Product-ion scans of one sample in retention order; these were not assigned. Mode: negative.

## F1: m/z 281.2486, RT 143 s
**BIG PEAKS** 61.990 135.033 281.251

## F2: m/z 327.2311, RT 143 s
**BIG PEAKS** 59.012 211.131 265.254

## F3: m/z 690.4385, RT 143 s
**BIG PEAKS** 201.117 227.202 241.210 253.217 255.233 281.251 327.221 327.237 478.300 631.353 690.429
**MID-SIZE PEAKS** 125.093 169.080 196.035 214.050 239.228 254.215 282.246 283.244 284.233 327.209 380.218

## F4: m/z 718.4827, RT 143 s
**BIG PEAKS** 253.214 255.237 702.532
**MID-SIZE PEAKS** 227.200 254.222 256.233 281.251 282.251 301.213 327.229 448.310 703.508 703.531 703.549

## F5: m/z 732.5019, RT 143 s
**BIG PEAKS** 255.226 283.251 327.234 451.245 718.525 732.506
**MID-SIZE PEAKS** 78.958 253.226 254.219 256.231 257.239 268.240 269.253 281.242 282.242 301.223 409.252 422.265 702.540 715.511 718.454 719.543

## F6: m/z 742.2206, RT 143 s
**BIG PEAKS** 253.221 279.228 281.249
**MID-SIZE PEAKS** 255.233 478.290 506.322 732.556

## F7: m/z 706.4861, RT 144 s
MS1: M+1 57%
**BIG PEAKS** 171.117 242.226 257.232 301.226 632.409

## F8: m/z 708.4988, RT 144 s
**BIG PEAKS** 303.231 634.404 706.486 708.504
**MID-SIZE PEAKS** 171.104 255.233 257.242 277.213 289.213 301.201 301.223 304.233 304.245 404.259 422.257 634.443 635.388 648.443 706.430 706.501 706.516

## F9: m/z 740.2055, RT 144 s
**BIG PEAKS** 253.221 279.235 281.251 303.226 304.235 305.243 722.512 736.524
**MID-SIZE PEAKS** 140.011 227.204 255.228 256.246 277.220 301.213 307.267 450.249 452.296 476.267 478.284 662.444 737.500 737.538

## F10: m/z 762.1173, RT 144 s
**BIG PEAKS** 327.229 748.520
**MID-SIZE PEAKS** 255.233 283.239 301.216 303.229 329.248 452.278 749.531
**SMALL PEAKS** 688.510

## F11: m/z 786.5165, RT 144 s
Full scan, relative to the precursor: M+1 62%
**BIG PEAKS** 327.237 762.493 786.506
**MID-SIZE PEAKS** 279.231 712.482 748.512 780.497 780.524 780.575
**SMALL PEAKS** 59.017 249.183 255.231 281.242 281.251 282.254 283.241 303.229 476.267 688.517 699.504 730.549 748.535

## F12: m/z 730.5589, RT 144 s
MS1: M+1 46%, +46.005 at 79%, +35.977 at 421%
**BIG PEAKS** 255.233 281.251 726.559 730.556
**MID-SIZE PEAKS** 253.219 267.235
**SMALL PEAKS** 241.221 480.308 727.540

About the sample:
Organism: Homo sapiens
Instrument: ABI Sciex 6600 TripleTOF
Genotype: wild type
Strain: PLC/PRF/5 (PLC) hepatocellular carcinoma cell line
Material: Cultured cells
Run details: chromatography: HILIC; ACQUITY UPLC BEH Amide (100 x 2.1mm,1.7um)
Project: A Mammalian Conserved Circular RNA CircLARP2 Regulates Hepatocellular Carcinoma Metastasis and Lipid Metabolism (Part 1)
